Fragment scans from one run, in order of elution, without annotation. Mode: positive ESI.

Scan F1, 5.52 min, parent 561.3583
# M/Z,I %
133.087,4
177.055,5
229.029,5
351.247,6
352.260,4
442.985,4
469.036,4
558.416,4
559.349,9
561.359,100

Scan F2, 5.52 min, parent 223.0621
# M/Z,I %
151.014,92
160.946,100
177.059,74
186.982,50
207.010,66
207.146,74
208.020,53
208.031,82
209.005,68
210.020,61

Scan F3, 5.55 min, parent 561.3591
# M/Z,I %
184.946,4
215.140,4
351.030,4
357.233,3
399.054,4
404.482,3
458.868,4
498.524,4
558.420,5
561.361,100

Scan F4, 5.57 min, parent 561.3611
# M/Z,I %
193.044,14
193.132,13
210.068,12
236.042,12
263.104,12
265.159,12
364.025,17
381.192,14
556.857,16
561.357,100

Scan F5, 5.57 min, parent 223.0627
# M/Z,I %
85.065,43
131.001,51
149.022,94
156.978,51
163.152,74
177.057,53
177.089,49
201.042,38
207.033,64
223.064,100

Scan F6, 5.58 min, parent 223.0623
# M/Z,I %
136.928,23
151.019,36
171.062,36
192.001,33
200.964,24
206.971,23
207.033,19
210.007,26
223.063,100

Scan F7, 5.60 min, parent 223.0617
# M/Z,I %
141.958,16
178.064,15
207.041,18
209.004,24
216.969,22
223.061,100

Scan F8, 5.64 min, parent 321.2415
# M/Z,I %
107.085,55
182.127,74
207.171,58
239.160,83
240.125,52
242.157,57
270.159,51
275.198,63
285.202,51
321.237,100

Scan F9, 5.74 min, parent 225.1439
# M/Z,I %
83.088,100
132.089,94
152.011,94
200.948,88
204.962,65

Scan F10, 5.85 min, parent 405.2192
# M/Z,I %
158.999,7
221.038,8
231.060,7
273.037,8
299.107,8
327.682,7
367.172,10
367.730,6
373.097,11
405.222,100

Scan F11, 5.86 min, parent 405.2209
# M/Z,I %
200.153,8
225.071,12
225.118,9
236.936,9
316.054,8
350.199,10
361.054,9
385.206,10
403.140,20
405.226,100

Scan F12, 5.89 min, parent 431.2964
# M/Z,I %
133.063,9
140.991,8
197.135,8
207.002,7
258.113,8
323.139,7
330.065,8
386.778,7
429.273,13
431.298,100

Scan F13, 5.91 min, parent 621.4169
# M/Z,I %
136.011,12
323.140,51
354.976,11
439.198,11
450.905,12
466.851,14
474.229,11
509.527,10
557.054,11
621.424,100

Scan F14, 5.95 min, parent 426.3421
# M/Z,I %
99.080,12
117.091,31
153.010,14
175.133,24
233.174,61
301.064,14
329.069,47
330.072,24
409.318,100
424.271,21

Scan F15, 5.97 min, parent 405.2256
# M/Z,I %
97.031,22
287.113,23
327.060,34
332.055,35
333.976,24
347.084,44
357.056,36
360.996,28
375.070,47
405.224,100

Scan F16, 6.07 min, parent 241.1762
# M/Z,I %
81.031,100
139.071,54
142.058,23
153.088,45
183.130,34
184.131,13
194.074,12
211.130,28
225.038,10
238.135,11

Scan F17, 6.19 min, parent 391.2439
# M/Z,I %
153.067,11
178.049,10
178.943,10
282.118,13
288.060,13
318.947,10
331.724,10
359.077,16
389.116,67
391.248,100

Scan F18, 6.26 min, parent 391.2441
# M/Z,I %
161.050,8
177.126,8
179.001,7
224.131,9
315.047,7
331.079,23
356.084,10
359.066,14
389.119,28
391.248,100

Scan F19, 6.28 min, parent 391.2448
# M/Z,I %
179.034,7
277.051,7
326.938,7
331.078,9
335.661,8
349.249,7
356.089,14
359.085,9
389.124,52
391.246,100

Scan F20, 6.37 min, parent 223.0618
# M/Z,I %
97.065,41
101.947,42
126.029,18
137.055,21
138.921,32
152.048,35
159.966,24
198.992,24
204.059,31
223.063,100

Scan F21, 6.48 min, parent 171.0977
# M/Z,I %
148.016,8
149.009,10
151.021,5
171.098,100

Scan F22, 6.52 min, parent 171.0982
# M/Z,I %
88.951,10
143.107,14
150.052,5
160.047,13
164.983,5
171.099,100

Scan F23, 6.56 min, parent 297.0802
# M/Z,I %
156.989,22
188.010,19
225.042,100
228.970,19
248.992,42
264.962,19
266.995,59
283.026,28
286.028,20
297.081,26

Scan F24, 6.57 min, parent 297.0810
# M/Z,I %
192.982,15
207.032,15
225.042,57
227.022,33
265.020,23
266.997,64
267.997,13
281.050,23
283.029,100
284.043,17

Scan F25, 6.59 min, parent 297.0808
# M/Z,I %
191.000,17
209.009,23
225.040,100
266.995,65
268.002,24
281.051,48
282.046,15
283.028,93
284.027,29
297.081,20

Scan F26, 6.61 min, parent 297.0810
# M/Z,I %
91.059,31
129.070,19
147.109,17
209.004,18
224.041,19
225.040,75
225.068,17
266.996,86
283.031,100
283.175,19

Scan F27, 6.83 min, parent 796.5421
# M/Z,I %
89.060,13
133.080,15
177.103,14
221.138,17
327.200,12
477.141,13
617.298,13
779.501,20
794.468,15
796.542,100

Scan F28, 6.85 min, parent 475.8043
# M/Z,I %
89.058,98
113.134,62
133.083,85
177.112,63
188.100,59
195.122,49
210.113,100
243.154,52
283.176,49
467.798,49

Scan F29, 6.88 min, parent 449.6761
# M/Z,I %
84.044,19
130.049,61
177.034,13
243.041,8
282.114,8
381.159,8
412.160,21
418.161,13
441.163,17
449.678,100

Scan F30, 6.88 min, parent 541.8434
# M/Z,I %
89.061,50
117.091,50
133.084,90
147.084,53
177.110,100
199.128,60
232.126,56
259.207,63
507.493,65
539.290,53

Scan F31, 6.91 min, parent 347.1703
# M/Z,I %
156.035,17
163.909,9
182.031,7
185.041,6
216.076,6
233.031,6
254.966,5
275.106,6
311.064,8
347.173,100

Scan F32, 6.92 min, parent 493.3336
# M/Z,I %
138.904,71
215.201,53
288.987,47
311.993,57
313.252,43
313.279,44
331.269,43
366.137,54
384.129,100
489.553,40

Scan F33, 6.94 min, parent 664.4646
# M/Z,I %
167.109,14
177.109,17
181.075,13
207.166,13
209.130,13
233.191,13
243.142,18
477.120,13
648.437,21
664.463,100

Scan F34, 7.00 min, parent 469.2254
# M/Z,I %
144.077,12
220.098,9
281.103,17
299.116,13
322.111,13
357.152,9
460.219,100
460.728,29
461.227,15
469.227,19

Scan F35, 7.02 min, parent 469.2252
# M/Z,I %
89.062,8
261.084,8
322.114,20
379.202,11
451.282,11
460.222,100
460.719,44
462.224,12
466.282,9
469.228,31

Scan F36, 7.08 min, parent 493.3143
# M/Z,I %
105.043,10
183.107,10
192.919,10
292.159,11
329.015,13
362.128,11
420.264,13
425.138,12
430.157,13
493.312,100

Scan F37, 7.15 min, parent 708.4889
# M/Z,I %
121.066,18
155.107,10
175.115,8
177.076,13
259.198,9
277.197,10
305.150,10
409.344,8
489.052,8
708.489,100

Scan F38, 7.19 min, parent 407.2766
# M/Z,I %
117.072,8
258.031,7
286.855,8
310.004,7
330.819,7
344.033,7
360.166,10
379.158,7
405.259,37
407.275,100

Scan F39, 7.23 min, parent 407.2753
# M/Z,I %
159.040,7
162.061,9
243.096,8
347.155,7
355.079,7
380.126,7
384.144,11
393.323,6
405.260,100
407.273,56

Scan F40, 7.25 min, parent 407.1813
# M/Z,I %
111.080,13
117.094,12
143.087,15
277.107,13
300.115,13
309.194,13
348.053,13
360.214,27
405.262,83
407.181,100

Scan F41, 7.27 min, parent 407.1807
# M/Z,I %
121.029,21
179.038,13
201.072,12
217.072,14
230.078,16
299.113,17
327.035,14
351.157,14
405.262,100
407.175,98

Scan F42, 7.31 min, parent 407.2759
# M/Z,I %
142.967,7
162.011,6
210.889,7
236.106,9
297.120,8
306.157,8
387.053,7
398.690,10
405.262,100
407.271,98

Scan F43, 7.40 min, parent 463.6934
# M/Z,I %
76.041,38
84.043,76
91.037,24
102.062,27
130.049,100
177.036,29
333.064,25
455.676,40
459.217,38
460.236,28

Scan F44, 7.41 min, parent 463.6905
# M/Z,I %
84.044,35
130.049,31
177.030,17
383.158,23
426.179,17
426.671,12
447.680,34
455.181,13
456.181,15
463.693,100

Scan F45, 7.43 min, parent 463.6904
# M/Z,I %
84.043,50
130.050,92
273.124,22
402.679,22
426.188,45
426.682,41
426.742,22
455.176,22
455.686,23
463.688,100

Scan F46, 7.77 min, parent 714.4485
# M/Z,I %
127.034,3
199.093,4
215.090,4
218.080,3
259.205,5
287.144,4
333.237,4
557.376,4
710.495,6
714.446,100

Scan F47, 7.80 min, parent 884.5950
# M/Z,I %
89.059,14
133.082,8
134.087,7
165.089,7
175.093,7
177.108,7
233.192,10
277.218,12
504.145,7
884.596,100

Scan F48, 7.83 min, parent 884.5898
# M/Z,I %
81.068,9
89.059,14
133.084,15
150.065,9
233.190,12
261.209,10
287.069,11
463.254,9
867.561,16
884.591,100

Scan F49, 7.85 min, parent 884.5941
# M/Z,I %
159.122,5
177.112,7
233.190,15
283.134,6
313.275,6
639.348,5
857.219,5
867.570,6
868.562,7
884.598,100

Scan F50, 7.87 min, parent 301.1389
# M/Z,I %
160.122,9
189.041,13
235.054,10
245.071,10
248.972,11
257.041,13
279.090,12
291.038,10
299.063,42
301.137,100

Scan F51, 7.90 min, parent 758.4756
# M/Z,I %
135.080,4
213.109,5
262.095,5
331.182,4
463.250,4
479.248,6
551.298,4
754.534,5
755.548,4
758.474,100

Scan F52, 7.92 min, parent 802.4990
# M/Z,I %
79.054,5
171.067,6
347.171,6
375.200,9
473.132,5
487.383,5
534.393,5
798.553,16
799.568,5
802.501,100

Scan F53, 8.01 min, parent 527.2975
# M/Z,I %
133.084,31
191.103,15
233.187,16
247.129,11
277.215,23
303.154,12
403.228,17
515.356,39
525.292,19
527.298,100

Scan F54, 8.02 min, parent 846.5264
# M/Z,I %
79.057,11
179.047,11
245.136,18
308.095,24
313.273,10
749.094,10
807.991,18
842.568,22
842.618,12
846.525,100

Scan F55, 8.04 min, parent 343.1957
# M/Z,I %
163.001,12
183.075,9
224.068,8
231.798,9
282.938,11
305.099,9
321.175,19
322.895,11
327.212,7
343.195,100

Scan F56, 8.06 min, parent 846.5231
# M/Z,I %
123.116,10
199.093,12
313.273,25
429.197,8
544.957,7
808.012,9
830.471,8
831.472,12
842.593,8
846.527,100

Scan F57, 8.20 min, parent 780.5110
# M/Z,I %
89.060,26
133.081,15
147.080,18
177.126,14
233.186,15
277.216,15
689.347,15
777.430,17
778.465,17
780.504,100

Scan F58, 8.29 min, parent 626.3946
# M/Z,I %
178.118,3
199.092,8
215.095,6
232.093,4
240.894,4
277.215,4
375.196,4
553.300,5
623.447,9
626.394,100

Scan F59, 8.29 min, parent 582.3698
# M/Z,I %
142.063,3
199.101,3
277.215,3
305.241,3
325.114,3
375.220,3
539.736,4
562.391,3
579.416,5
582.367,100

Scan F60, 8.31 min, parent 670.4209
# M/Z,I %
133.088,3
177.182,3
188.065,4
216.098,5
264.965,3
435.213,5
502.777,3
597.322,4
667.393,3
670.418,100

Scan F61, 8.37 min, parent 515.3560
# M/Z,I %
89.058,43
133.087,94
177.114,32
209.116,55
221.134,29
277.214,62
321.240,33
403.223,99
471.335,38
515.362,100

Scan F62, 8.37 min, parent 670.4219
# M/Z,I %
238.145,3
243.126,3
331.167,3
435.214,3
557.274,3
597.325,4
667.322,3
667.459,7
668.474,3
670.423,100

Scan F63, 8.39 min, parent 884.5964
# M/Z,I %
119.082,14
181.114,10
233.188,20
265.147,16
277.217,24
343.207,14
588.261,11
655.326,11
754.855,10
884.596,100

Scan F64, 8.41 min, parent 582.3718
# M/Z,I %
123.080,3
171.060,4
215.092,4
497.853,4
532.149,4
550.748,4
560.375,5
579.313,6
580.169,5
582.367,100

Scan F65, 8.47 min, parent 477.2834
# M/Z,I %
135.070,11
165.079,9
188.103,12
411.223,9
443.349,9
467.290,14
474.349,22
475.272,13
475.303,10
477.280,100

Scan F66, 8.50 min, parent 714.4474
# M/Z,I %
177.113,3
199.099,5
287.143,3
341.300,4
347.170,3
499.107,3
641.135,3
671.431,2
710.494,3
714.449,100

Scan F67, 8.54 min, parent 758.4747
# M/Z,I %
232.089,7
243.114,7
251.149,4
277.208,5
435.232,8
685.388,8
703.420,5
754.517,9
755.525,6
758.479,100

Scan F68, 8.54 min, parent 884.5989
# M/Z,I %
133.083,17
147.081,17
150.063,12
233.190,24
277.215,22
313.275,19
321.243,12
428.203,14
533.961,16
884.596,100

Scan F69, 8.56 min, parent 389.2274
# M/Z,I %
133.083,7
149.007,7
153.092,8
177.047,7
190.121,7
287.979,7
314.967,7
387.221,29
387.726,21
389.227,100

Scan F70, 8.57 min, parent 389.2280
# M/Z,I %
177.103,8
280.155,13
349.950,10
371.230,21
372.232,10
385.731,11
387.227,16
387.277,14
387.727,9
389.228,100

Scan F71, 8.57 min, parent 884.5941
# M/Z,I %
89.061,27
163.047,8
177.122,13
267.881,11
283.153,13
311.146,9
313.266,9
726.280,9
868.599,9
884.587,100

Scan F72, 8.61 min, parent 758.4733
# M/Z,I %
201.074,4
243.119,5
287.144,4
405.207,4
464.283,4
709.105,4
714.228,4
754.517,10
755.529,5
758.470,100

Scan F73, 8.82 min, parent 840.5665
# M/Z,I %
89.060,17
133.084,14
177.114,6
231.953,7
233.183,9
253.194,8
314.925,7
547.392,6
823.528,12
840.565,100

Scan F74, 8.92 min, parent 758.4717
# M/Z,I %
149.134,5
215.084,4
243.115,4
259.110,4
284.082,4
419.224,5
435.218,4
754.527,7
755.508,6
758.471,100

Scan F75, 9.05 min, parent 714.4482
# M/Z,I %
131.005,3
233.186,3
243.121,4
262.104,3
341.302,3
375.191,6
479.246,5
601.308,3
710.476,4
714.448,100

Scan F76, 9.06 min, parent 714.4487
# M/Z,I %
155.067,3
183.099,4
199.091,4
287.144,8
348.177,4
375.202,5
377.201,5
642.355,4
710.491,4
714.451,100

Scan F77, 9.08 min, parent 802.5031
# M/Z,I %
155.067,6
257.132,5
277.208,8
445.122,6
551.300,7
598.979,5
798.492,7
798.555,17
799.557,13
802.500,100

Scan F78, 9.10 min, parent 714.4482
# M/Z,I %
127.043,3
215.087,6
243.134,6
244.133,3
251.133,3
303.145,3
463.250,4
575.360,3
641.349,3
714.451,100

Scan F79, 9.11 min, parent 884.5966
# M/Z,I %
89.059,26
233.188,22
234.192,11
442.934,12
778.739,9
827.135,9
832.356,9
867.558,10
867.616,9
884.589,100

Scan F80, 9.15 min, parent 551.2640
# M/Z,I %
247.089,6
405.217,6
419.185,6
422.238,6
433.211,6
463.211,8
521.258,12
533.262,12
549.249,58
551.265,100

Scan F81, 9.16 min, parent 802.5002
# M/Z,I %
133.083,8
200.095,6
257.138,5
375.190,7
551.319,7
576.400,8
798.541,12
799.551,8
800.533,7
802.505,100

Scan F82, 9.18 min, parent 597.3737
# M/Z,I %
209.019,6
303.151,8
363.151,6
366.154,6
444.115,10
472.878,6
556.321,8
590.285,6
595.337,14
597.373,100

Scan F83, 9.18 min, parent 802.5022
# M/Z,I %
133.084,7
199.093,6
318.193,5
352.960,5
370.128,6
575.393,7
645.285,6
781.529,7
798.550,12
802.502,100

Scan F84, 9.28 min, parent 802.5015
# M/Z,I %
162.995,6
324.113,5
375.191,5
391.200,6
435.220,7
575.385,7
689.389,5
798.542,15
799.542,9
802.496,100

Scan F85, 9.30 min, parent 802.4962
# M/Z,I %
234.186,5
287.137,7
313.273,6
541.372,5
551.298,8
575.414,5
700.882,6
798.541,6
799.533,10
802.496,100

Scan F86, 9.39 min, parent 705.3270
# M/Z,I %
89.060,19
133.082,25
233.190,18
277.215,22
475.208,19
535.230,15
548.244,13
608.265,100
609.272,31
691.469,18

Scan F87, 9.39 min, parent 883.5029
# M/Z,I %
207.137,6
233.187,10
277.211,7
313.272,9
519.410,10
520.409,11
538.418,8
627.278,8
629.273,6
883.506,100

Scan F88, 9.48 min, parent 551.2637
# M/Z,I %
391.181,8
401.192,7
433.228,7
433.701,8
435.221,8
445.203,8
509.279,9
533.247,19
534.248,15
551.268,100

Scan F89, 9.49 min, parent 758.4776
# M/Z,I %
218.073,5
243.117,4
271.150,4
273.130,4
419.226,4
507.274,4
686.382,4
754.523,6
755.528,8
758.478,100

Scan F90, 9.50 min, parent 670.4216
# M/Z,I %
171.060,4
216.098,6
259.112,4
303.136,4
347.170,4
419.223,7
667.270,7
667.477,4
668.314,3
670.423,100

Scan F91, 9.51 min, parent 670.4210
# M/Z,I %
171.057,3
183.091,3
199.092,7
214.115,4
215.082,5
232.098,4
243.118,6
272.155,3
420.227,4
670.423,100

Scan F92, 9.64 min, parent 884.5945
# M/Z,I %
89.061,16
131.069,12
133.085,8
177.104,11
191.112,7
233.188,12
472.915,8
669.954,7
817.438,7
884.595,100

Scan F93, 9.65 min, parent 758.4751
# M/Z,I %
303.144,6
331.169,10
419.226,5
435.220,6
478.379,5
603.287,5
604.366,5
754.515,5
755.529,6
758.477,100

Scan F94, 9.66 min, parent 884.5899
# M/Z,I %
87.040,18
89.058,22
219.119,13
233.196,13
277.217,32
432.892,16
556.640,13
725.629,15
867.570,15
884.592,100

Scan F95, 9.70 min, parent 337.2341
# M/Z,I %
161.095,10
165.087,14
189.041,8
215.965,14
218.925,5
227.130,17
250.977,7
337.237,100

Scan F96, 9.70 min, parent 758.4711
# M/Z,I %
171.066,4
215.082,4
234.191,5
243.115,4
271.151,4
287.141,6
331.167,4
419.212,6
754.525,6
758.477,100

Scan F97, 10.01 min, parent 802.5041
# M/Z,I %
199.091,4
215.087,8
232.105,5
234.195,5
243.118,4
246.104,7
691.390,4
730.415,5
798.543,14
802.506,100

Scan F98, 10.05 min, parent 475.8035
# M/Z,I %
89.061,100
121.061,50
133.086,88
147.084,53
165.102,59
210.106,54
408.758,58
409.260,83
464.811,74
465.328,64

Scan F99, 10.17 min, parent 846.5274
# M/Z,I %
155.067,10
190.109,6
262.096,6
593.280,8
776.111,5
807.992,7
826.549,7
842.575,18
843.573,7
846.530,100

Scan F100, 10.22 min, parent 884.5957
# M/Z,I %
133.083,15
183.095,8
234.199,9
277.212,27
303.137,8
341.317,9
391.195,9
669.464,8
868.591,11
884.594,100

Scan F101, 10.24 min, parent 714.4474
# M/Z,I %
89.058,3
171.059,6
246.105,3
287.145,5
464.257,3
479.242,5
694.455,3
710.500,7
711.504,5
714.447,100

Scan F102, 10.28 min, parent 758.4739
# M/Z,I %
199.093,5
216.095,4
299.165,3
419.228,3
507.275,5
685.372,4
686.360,4
754.524,9
755.532,5
758.477,100

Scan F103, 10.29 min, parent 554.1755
# M/Z,I %
223.060,80
225.043,35
227.021,18
297.078,17
299.062,57
300.061,22
355.069,56
371.100,100
372.099,37
373.094,34

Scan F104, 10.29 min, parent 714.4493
# M/Z,I %
127.038,3
133.086,3
169.081,3
185.077,5
271.145,4
479.245,3
710.492,4
711.496,6
712.324,3
714.450,100

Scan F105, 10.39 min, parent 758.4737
# M/Z,I %
232.099,3
331.180,4
419.226,5
505.868,3
523.284,4
527.739,3
685.418,5
754.532,6
755.537,4
758.476,100

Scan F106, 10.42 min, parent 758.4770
# M/Z,I %
199.088,5
271.145,4
331.160,5
435.239,4
507.292,3
524.279,3
686.386,4
754.526,7
755.514,3
758.474,100

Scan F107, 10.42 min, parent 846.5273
# M/Z,I %
215.085,10
233.184,13
255.178,7
419.236,17
560.755,8
807.996,9
825.532,7
842.551,17
844.533,7
846.530,100

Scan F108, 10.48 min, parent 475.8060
# M/Z,I %
89.061,62
133.085,100
221.137,70
278.211,66
282.197,61
363.184,58
411.226,83
411.732,66
465.326,67
467.307,81

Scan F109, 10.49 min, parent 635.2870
# M/Z,I %
417.172,11
431.187,12
447.210,12
460.191,10
501.229,10
547.262,9
547.290,9
575.265,46
589.230,8
635.286,100

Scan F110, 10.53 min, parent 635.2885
# M/Z,I %
204.142,12
432.191,18
433.199,11
475.211,17
487.210,15
531.210,10
575.264,17
591.324,11
607.211,10
635.294,100

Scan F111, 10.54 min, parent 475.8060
# M/Z,I %
133.086,54
147.079,53
188.104,62
233.191,80
408.743,66
409.249,89
411.231,100
459.279,95
464.820,72
467.282,56

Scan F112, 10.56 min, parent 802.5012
# M/Z,I %
215.083,5
243.119,4
271.156,4
276.117,5
419.226,5
523.694,4
729.410,9
798.540,14
799.550,5
802.500,100

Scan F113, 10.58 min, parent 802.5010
# M/Z,I %
277.218,5
287.142,6
313.273,6
375.213,4
567.296,8
782.520,5
798.550,14
799.534,7
799.581,6
802.505,100

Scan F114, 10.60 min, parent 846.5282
# M/Z,I %
133.096,5
443.816,4
464.249,4
507.272,7
510.248,5
603.456,4
802.952,5
842.584,21
843.488,7
846.526,100

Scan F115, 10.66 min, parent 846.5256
# M/Z,I %
215.086,7
271.147,5
275.202,5
279.152,5
303.145,5
304.142,5
801.472,5
808.002,9
842.545,6
846.527,100

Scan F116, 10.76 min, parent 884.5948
# M/Z,I %
89.061,6
133.087,5
191.103,4
233.189,8
277.218,7
435.351,4
493.403,4
867.577,10
868.577,7
884.595,100

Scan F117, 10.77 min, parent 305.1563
# M/Z,I %
212.236,12
243.833,6
250.941,8
251.939,7
269.135,7
282.003,11
289.902,15
305.157,100

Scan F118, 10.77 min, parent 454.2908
# M/Z,I %
89.066,23
133.084,19
210.118,20
250.217,27
289.139,20
304.700,19
389.704,21
451.290,100
452.296,26
454.293,41

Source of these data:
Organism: Citrus sinensis
MS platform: maXis 4G
Run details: extract: ethanol (100%); material: leaf
Dataset: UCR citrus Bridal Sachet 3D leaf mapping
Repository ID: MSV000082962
